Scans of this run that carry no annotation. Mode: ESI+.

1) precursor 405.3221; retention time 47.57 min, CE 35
#mz;Int.
214.834;7.62
269.097;11.68
277.182;7.17
317.160;6.26
326.173;16.91
331.130;6.98
363.330;7.00
369.407;8.01
387.110;100.00
388.235;43.53

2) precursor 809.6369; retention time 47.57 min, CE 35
#mz;Int.
347.026;48.49
492.454;43.29
504.086;51.95
510.220;55.27
537.103;57.37
578.398;45.78
584.887;100.00
682.200;60.35
725.638;62.26
767.418;56.69

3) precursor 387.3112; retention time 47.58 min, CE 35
#mz;Int.
119.076;13.16
133.066;13.35
135.051;100.00
151.039;16.30

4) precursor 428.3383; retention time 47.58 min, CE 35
#mz;Int.
341.042;100.00
358.099;5.90
358.854;7.93
383.349;4.12
387.265;10.52
388.323;14.25
405.807;12.48
411.157;9.14

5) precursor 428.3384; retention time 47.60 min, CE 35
#mz;Int.
341.062;8.92
387.260;100.00
403.742;4.69

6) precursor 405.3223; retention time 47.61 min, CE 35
#mz;Int.
153.191;16.48
221.203;7.50
251.285;8.18
342.134;8.75
345.377;23.49
347.255;10.67
359.339;8.57
363.270;9.65
387.200;100.00
388.242;45.61

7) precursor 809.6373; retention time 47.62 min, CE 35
#mz;Int.
405.774;41.58
546.743;100.00
555.239;50.93
674.227;53.47
698.382;56.88
705.313;48.80
737.952;49.02
759.448;88.72
792.539;47.90
794.492;47.00

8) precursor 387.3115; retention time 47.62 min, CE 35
#mz;Int.
119.097;13.24
133.032;11.76
135.098;100.00
151.024;15.64

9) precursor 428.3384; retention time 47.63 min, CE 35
#mz;Int.
341.172;100.00
387.259;13.84
388.289;34.28
404.852;10.22
405.920;14.54
411.358;7.90

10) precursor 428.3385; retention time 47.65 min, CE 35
#mz;Int.
341.160;8.61
387.266;100.00
403.741;7.10
404.704;46.44

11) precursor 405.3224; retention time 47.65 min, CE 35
#mz;Int.
149.147;12.35
155.146;9.58
293.231;6.26
317.213;6.80
335.225;13.22
342.215;9.09
361.215;13.18
363.818;7.25
387.218;100.00
388.246;42.46

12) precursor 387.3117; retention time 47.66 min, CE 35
#mz;Int.
119.050;12.57
133.171;12.65
135.090;100.00
151.064;14.21

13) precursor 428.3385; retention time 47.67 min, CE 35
#mz;Int.
341.087;100.00
358.105;9.19
380.976;4.10
387.276;13.71
388.273;21.07
393.285;4.55
404.851;7.31
405.839;15.03
411.197;5.29

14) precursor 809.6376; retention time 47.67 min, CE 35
#mz;Int.
367.336;43.38
518.238;31.88
618.734;67.43
626.679;34.47
630.357;48.10
712.017;57.37
751.639;43.77
783.554;37.06
793.638;100.00
794.342;46.41

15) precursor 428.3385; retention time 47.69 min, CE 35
#mz;Int.
341.091;5.49
387.234;100.00
403.812;6.84
404.676;49.24

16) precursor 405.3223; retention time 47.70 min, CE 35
#mz;Int.
155.073;11.55
159.204;8.01
278.782;6.70
281.240;6.12
320.043;8.58
327.349;9.78
361.251;6.32
369.450;17.29
387.220;100.00
388.257;29.15

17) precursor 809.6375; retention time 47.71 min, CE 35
#mz;Int.
253.933;32.32
406.303;63.62
420.120;36.50
614.960;28.25
617.061;65.67
680.702;65.33
746.750;28.44
773.968;100.00
792.142;36.04
793.325;29.74

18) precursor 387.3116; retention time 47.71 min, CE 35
#mz;Int.
119.095;13.88
133.075;12.35
135.057;100.00
151.021;15.27

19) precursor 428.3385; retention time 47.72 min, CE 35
#mz;Int.
341.096;100.00
358.708;10.46
380.976;4.07
387.239;13.88
388.313;29.39
405.687;20.91
411.256;14.17
412.150;3.43

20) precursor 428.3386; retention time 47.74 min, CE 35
#mz;Int.
341.132;8.91
387.233;100.00
403.838;8.77
404.704;48.95

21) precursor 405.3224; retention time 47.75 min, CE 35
#mz;Int.
191.212;9.23
194.991;6.21
220.820;5.44
263.159;5.84
345.390;5.78
347.396;5.91
356.074;16.33
387.265;100.00
388.298;16.54
395.865;5.14

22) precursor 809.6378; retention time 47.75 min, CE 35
#mz;Int.
492.413;86.91
564.197;64.06
611.060;78.37
636.361;76.07
742.528;100.00
743.604;68.55
756.077;99.37
765.135;72.90
768.020;59.77
792.088;71.29

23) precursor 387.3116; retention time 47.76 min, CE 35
#mz;Int.
119.056;13.13
133.027;12.21
135.039;100.00
151.038;15.45

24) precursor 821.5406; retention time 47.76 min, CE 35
#mz;Int.
423.288;4.90
433.301;3.55
495.333;100.00
496.366;10.64
549.372;67.82
550.372;10.50
695.497;38.75
696.516;8.90

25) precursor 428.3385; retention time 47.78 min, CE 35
#mz;Int.
341.149;6.57
387.234;100.00
403.904;13.46
404.741;46.58

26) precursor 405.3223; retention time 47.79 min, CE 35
#mz;Int.
177.091;6.54
181.017;4.56
223.004;4.37
270.904;6.12
319.000;4.32
343.165;7.88
355.315;14.67
374.117;11.84
387.204;100.00
388.252;24.76

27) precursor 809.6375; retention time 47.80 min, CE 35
#mz;Int.
473.221;50.59
498.352;81.40
505.381;79.15
577.587;53.91
711.326;84.23
725.478;69.19
738.748;40.99
765.530;44.07
792.729;100.00
794.692;38.60

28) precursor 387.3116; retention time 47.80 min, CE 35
#mz;Int.
119.045;13.24
133.073;12.44
135.081;100.00
151.106;15.78

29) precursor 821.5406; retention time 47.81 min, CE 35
#mz;Int.
327.380;3.96
433.408;3.14
495.333;100.00
496.422;14.38
549.395;65.53
550.474;12.41
695.406;37.23
696.579;5.66

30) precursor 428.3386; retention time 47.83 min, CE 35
#mz;Int.
341.126;6.64
387.212;100.00
403.865;3.89
404.662;50.78

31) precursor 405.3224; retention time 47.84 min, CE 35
#mz;Int.
257.913;6.81
268.745;6.58
307.808;12.07
337.983;6.34
342.325;24.73
347.411;7.46
356.272;7.04
373.415;8.68
387.323;100.00
388.241;40.01

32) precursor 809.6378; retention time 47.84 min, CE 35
#mz;Int.
247.858;21.31
406.435;100.00
473.881;37.23
488.321;74.85
506.269;11.00
555.612;58.98
719.306;28.42
761.661;54.88
763.282;20.25
792.305;27.44

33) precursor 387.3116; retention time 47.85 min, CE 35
#mz;Int.
119.041;13.43
133.067;12.21
135.051;100.00
151.073;14.94

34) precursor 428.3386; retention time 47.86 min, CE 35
#mz;Int.
341.145;100.00
358.427;8.41
387.390;12.70
388.362;18.47
404.806;3.17
405.788;11.08
411.246;9.33

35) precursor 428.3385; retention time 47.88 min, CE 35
#mz;Int.
341.119;5.83
387.318;100.00
403.874;11.69
404.734;46.02

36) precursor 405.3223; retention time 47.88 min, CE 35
#mz;Int.
199.219;5.94
235.227;6.19
260.726;9.44
342.248;8.90
345.243;15.69
347.335;6.59
356.110;6.70
369.678;13.57
387.256;100.00
388.160;18.71

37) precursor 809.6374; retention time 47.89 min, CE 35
#mz;Int.
269.938;26.88
335.944;21.29
380.264;19.76
624.176;21.95
654.349;28.12
679.330;33.28
742.484;26.05
752.840;22.85
791.611;27.54
792.625;100.00

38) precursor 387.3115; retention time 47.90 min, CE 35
#mz;Int.
119.079;12.55
133.052;13.20
135.053;100.00
151.054;15.83

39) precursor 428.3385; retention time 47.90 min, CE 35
#mz;Int.
341.092;100.00
358.284;15.60
358.980;3.05
387.361;25.63
388.346;37.38
405.738;29.03
408.100;3.59
411.157;12.32

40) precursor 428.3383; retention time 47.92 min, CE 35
#mz;Int.
341.106;4.53
387.246;100.00
403.760;5.50
404.721;46.34

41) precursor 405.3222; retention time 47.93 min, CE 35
#mz;Int.
155.139;10.18
167.148;6.29
182.969;6.78
241.249;6.66
299.038;5.92
318.825;9.65
328.286;9.33
342.372;6.87
387.286;100.00
388.311;11.25

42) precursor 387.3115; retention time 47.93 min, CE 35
#mz;Int.
119.026;12.87
133.138;13.99
135.052;100.00
151.045;14.95

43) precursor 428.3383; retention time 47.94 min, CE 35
#mz;Int.
340.963;100.00
358.094;5.90
358.729;4.38
386.855;11.66
388.350;26.32
404.997;8.44
405.855;4.29
410.316;4.13
411.281;7.51
412.265;3.26

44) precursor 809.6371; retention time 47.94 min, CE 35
#mz;Int.
265.139;42.46
467.440;78.96
468.766;80.18
500.425;37.57
585.561;41.09
639.885;41.80
765.763;46.85
766.443;65.43
793.281;100.00
794.114;81.30

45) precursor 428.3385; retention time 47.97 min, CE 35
#mz;Int.
341.092;9.59
387.225;100.00
403.676;5.70
404.682;48.80

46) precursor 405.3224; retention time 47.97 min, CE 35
#mz;Int.
167.119;6.14
311.065;4.56
338.045;12.35
341.296;7.98
345.401;7.28
347.289;7.78
359.340;18.19
364.306;6.82
387.240;100.00
388.247;13.65

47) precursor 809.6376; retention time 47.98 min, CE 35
#mz;Int.
445.173;61.96
553.272;47.83
600.182;100.00
640.977;42.87
655.422;82.37
693.662;82.71
752.641;40.62
756.695;50.24
769.014;99.07
774.073;48.19

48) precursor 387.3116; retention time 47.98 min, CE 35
#mz;Int.
119.067;15.16
133.073;12.65
135.037;100.00
151.035;15.34

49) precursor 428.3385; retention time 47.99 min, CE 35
#mz;Int.
341.037;100.00
387.164;18.38
388.241;24.93
404.355;5.81
405.666;15.60
411.312;8.17

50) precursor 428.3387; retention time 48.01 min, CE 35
#mz;Int.
341.116;4.59
387.195;100.00

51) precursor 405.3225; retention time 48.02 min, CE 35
#mz;Int.
152.956;3.95
212.228;3.92
293.286;4.73
329.322;3.48
359.861;8.09
365.265;4.56
376.716;8.54
387.295;100.00
388.271;21.58
389.314;4.18

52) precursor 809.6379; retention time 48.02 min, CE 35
#mz;Int.
233.090;24.71
564.653;47.46
598.163;20.96
678.496;51.07
682.969;24.62
712.566;100.00
727.324;21.50
729.311;27.20
764.338;24.74
792.286;51.32

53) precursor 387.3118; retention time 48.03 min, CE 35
#mz;Int.
119.069;14.44
133.016;12.57
135.069;100.00
151.123;15.26

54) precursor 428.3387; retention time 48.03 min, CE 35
#mz;Int.
341.057;100.00
387.301;17.85
388.277;19.78
405.417;16.10
406.187;3.15
410.902;10.55

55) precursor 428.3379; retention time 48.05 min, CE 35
#mz;Int.
341.053;7.10
387.248;100.00
403.948;6.22
404.665;47.41

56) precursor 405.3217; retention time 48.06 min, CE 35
#mz;Int.
316.997;19.25
329.285;9.83
347.422;34.84
356.142;9.27
359.202;8.16
359.875;7.43
363.431;27.15
387.217;100.00
388.147;33.47
388.772;7.79

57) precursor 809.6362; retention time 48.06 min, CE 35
#mz;Int.
495.766;20.76
520.562;13.87
529.401;16.21
536.378;14.42
599.277;13.07
722.653;41.28
774.373;100.00
775.752;27.42
791.631;20.39
792.648;26.81

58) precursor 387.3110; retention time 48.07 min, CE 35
#mz;Int.
119.056;12.32
133.075;12.50
135.059;100.00
151.041;14.49

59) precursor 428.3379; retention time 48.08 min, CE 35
#mz;Int.
341.043;100.00
358.694;10.42
381.760;3.39
387.143;15.80
388.264;31.45
397.372;3.59
405.459;12.98
406.184;5.65
411.285;4.08

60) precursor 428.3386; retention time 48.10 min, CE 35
#mz;Int.
341.095;6.87
387.202;100.00
404.002;9.58
404.728;42.87

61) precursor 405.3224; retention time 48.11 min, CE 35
#mz;Int.
193.150;11.48
277.043;8.51
298.095;8.92
312.190;9.14
342.356;13.00
345.276;10.86
355.899;19.73
387.241;100.00
388.349;28.78
395.829;16.48

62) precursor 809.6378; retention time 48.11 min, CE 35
#mz;Int.
305.114;33.25
526.219;41.48
548.547;28.15
549.908;100.00
556.191;29.35
595.836;28.86
643.478;38.35
658.032;39.28
743.326;37.77
745.312;27.59

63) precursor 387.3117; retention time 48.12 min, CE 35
#mz;Int.
119.060;12.85
133.137;13.34
135.076;100.00
151.043;15.55

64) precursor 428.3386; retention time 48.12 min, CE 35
#mz;Int.
341.102;100.00
357.887;6.32
358.710;5.14
387.117;14.94
388.328;17.88
404.688;8.06
405.707;12.72
411.278;10.52

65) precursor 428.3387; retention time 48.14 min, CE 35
#mz;Int.
341.027;11.94
387.175;100.00
403.296;3.13
404.039;9.03
404.779;45.43

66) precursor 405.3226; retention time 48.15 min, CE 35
#mz;Int.
165.007;6.96
205.165;5.30
251.140;5.15
252.973;5.36
280.743;11.46
282.354;6.40
305.074;8.54
387.270;100.00
388.250;8.73
395.652;18.42

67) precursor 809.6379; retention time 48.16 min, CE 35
#mz;Int.
405.313;37.72
510.264;100.00
557.022;60.16
566.757;47.75
701.224;30.05
703.485;48.90
726.646;79.88
747.293;32.74
757.031;32.79
792.403;32.03

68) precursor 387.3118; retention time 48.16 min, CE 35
#mz;Int.
119.055;14.39
133.083;12.59
135.020;100.00
151.103;14.36

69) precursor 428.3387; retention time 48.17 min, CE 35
#mz;Int.
341.008;100.00
358.282;13.78
382.288;3.17
387.203;19.91
388.319;23.91
404.203;4.77
405.305;16.21
406.198;3.26
410.239;3.87
411.203;5.97

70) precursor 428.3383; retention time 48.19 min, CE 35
#mz;Int.
341.093;7.51
387.314;100.00
403.428;3.89

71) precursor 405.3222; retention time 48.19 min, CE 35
#mz;Int.
169.140;8.04
230.290;7.53
317.261;13.46
319.356;9.23
331.713;11.93
338.318;9.61
349.239;8.31
387.280;100.00
388.349;30.40
395.780;7.86

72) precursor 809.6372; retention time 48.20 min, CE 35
#mz;Int.
313.266;22.63
437.528;22.78
502.984;31.15
529.778;22.58
541.496;34.03
698.485;20.45
711.853;100.00
764.133;21.26
792.512;51.76
793.751;24.01

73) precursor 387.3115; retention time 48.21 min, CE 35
#mz;Int.
119.081;13.39
133.056;12.76
135.039;100.00
151.045;15.52

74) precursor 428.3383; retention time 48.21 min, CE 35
#mz;Int.
341.112;100.00
358.366;5.90
383.352;3.19
387.272;23.27
388.329;30.20
404.476;13.17
406.203;5.75
411.333;9.88

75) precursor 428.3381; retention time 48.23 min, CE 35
#mz;Int.
341.047;7.17
387.194;100.00
404.678;55.42

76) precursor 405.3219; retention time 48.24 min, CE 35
#mz;Int.
179.038;9.83
257.242;6.71
257.977;7.63
277.234;13.65
281.339;7.45
303.140;7.67
355.745;12.45
361.415;6.99
387.199;100.00
388.289;56.84

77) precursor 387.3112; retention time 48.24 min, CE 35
#mz;Int.
119.065;13.85
133.071;12.47
135.077;100.00
151.033;14.48

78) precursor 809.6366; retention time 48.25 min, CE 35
#mz;Int.
251.075;22.86
293.056;100.00
325.308;54.93
508.714;37.70
559.311;56.93
593.785;82.86
609.193;37.16
762.397;20.58
775.816;49.34
793.125;33.18

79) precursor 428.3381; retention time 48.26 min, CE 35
#mz;Int.
341.164;100.00
383.346;3.67
387.296;24.32
388.359;27.12
404.269;12.02
405.770;10.14
411.201;12.87

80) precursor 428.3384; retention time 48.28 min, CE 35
#mz;Int.
341.121;5.91
387.221;100.00
403.275;3.84
404.008;7.07
404.810;46.41

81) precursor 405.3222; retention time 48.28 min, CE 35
#mz;Int.
249.118;5.02
269.019;6.37
313.999;12.89
327.968;8.95
347.185;7.83
358.833;5.45
359.439;9.18
363.884;11.79
369.799;4.94
387.325;100.00

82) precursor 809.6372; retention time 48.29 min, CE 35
#mz;Int.
265.174;69.14
480.019;51.32
505.342;63.72
581.591;39.18
602.496;37.52
637.656;36.25
698.485;38.55
710.692;43.31
791.721;52.29
792.859;100.00

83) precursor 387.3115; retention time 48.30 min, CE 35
#mz;Int.
119.078;13.49
133.086;11.69
135.058;100.00
151.041;15.33

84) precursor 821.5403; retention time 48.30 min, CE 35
#mz;Int.
369.280;3.41
423.287;3.16
433.323;3.49
495.285;100.00
496.301;17.00
549.391;62.40
550.484;15.17
695.392;50.78
696.495;8.42

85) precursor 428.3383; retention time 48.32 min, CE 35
#mz;Int.
341.015;5.02
387.208;100.00
403.837;8.69
404.731;49.78

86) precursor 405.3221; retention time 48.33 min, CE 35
#mz;Int.
149.027;7.53
277.338;9.28
331.254;5.14
332.152;17.18
347.111;5.45
359.914;6.93
363.132;4.76
387.268;100.00
388.292;17.70
389.917;7.09

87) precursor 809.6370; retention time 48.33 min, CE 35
#mz;Int.
463.044;33.57
536.593;58.50
662.463;43.80
663.199;34.45
698.617;27.00
746.330;44.12
764.518;37.48
774.275;31.05
791.667;97.41
792.573;100.00

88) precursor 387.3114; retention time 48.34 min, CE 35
#mz;Int.
119.048;12.96
133.160;11.86
135.037;100.00
151.019;15.22

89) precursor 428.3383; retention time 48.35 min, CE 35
#mz;Int.
341.047;100.00
358.302;7.50
387.194;19.92
388.216;24.30
405.247;14.07
406.089;3.15
411.208;16.66
412.053;5.22

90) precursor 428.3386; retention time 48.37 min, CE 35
#mz;Int.
341.163;6.96
387.261;100.00
403.876;9.11
404.712;44.87

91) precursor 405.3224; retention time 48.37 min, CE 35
#mz;Int.
149.168;6.57
154.148;6.34
199.179;6.26
209.268;13.84
252.977;6.34
269.128;10.61
342.136;7.52
351.261;9.09
387.271;100.00
388.372;38.43

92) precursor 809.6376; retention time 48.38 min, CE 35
#mz;Int.
357.956;43.14
514.327;25.12
539.347;30.05
580.195;22.68
715.660;96.88
722.290;60.40
774.551;87.99
779.409;33.54
792.076;69.14
792.889;100.00

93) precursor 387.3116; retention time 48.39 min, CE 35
#mz;Int.
119.019;13.99
133.144;13.48
135.107;100.00
151.013;15.33

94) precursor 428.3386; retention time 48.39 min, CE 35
#mz;Int.
341.160;100.00
387.245;17.05
388.299;29.44
405.850;16.88
411.463;5.49

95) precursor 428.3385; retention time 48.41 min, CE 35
#mz;Int.
341.116;5.62
387.218;100.00
404.162;13.50
404.823;41.67

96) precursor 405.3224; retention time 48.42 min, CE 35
#mz;Int.
233.815;13.44
277.287;17.75
311.234;6.26
345.312;6.36
359.260;13.24
363.358;6.40
368.926;8.73
387.311;100.00
388.252;38.06
389.029;7.74

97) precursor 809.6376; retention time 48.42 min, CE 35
#mz;Int.
309.951;46.63
391.062;64.65
422.174;81.64
497.343;95.90
556.819;100.00
572.559;42.58
635.561;60.55
642.750;62.45
696.918;54.30
725.722;42.58

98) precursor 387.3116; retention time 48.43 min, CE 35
#mz;Int.
119.065;13.60
133.154;11.69
135.033;100.00
151.103;14.56

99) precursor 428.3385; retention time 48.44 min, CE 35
#mz;Int.
341.024;100.00
357.877;4.82
388.333;18.29
404.953;4.15
405.863;10.58
411.292;9.61

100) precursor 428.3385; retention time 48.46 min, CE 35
#mz;Int.
341.153;7.23
387.242;100.00

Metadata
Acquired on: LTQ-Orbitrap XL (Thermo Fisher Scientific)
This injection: blank injection
Study: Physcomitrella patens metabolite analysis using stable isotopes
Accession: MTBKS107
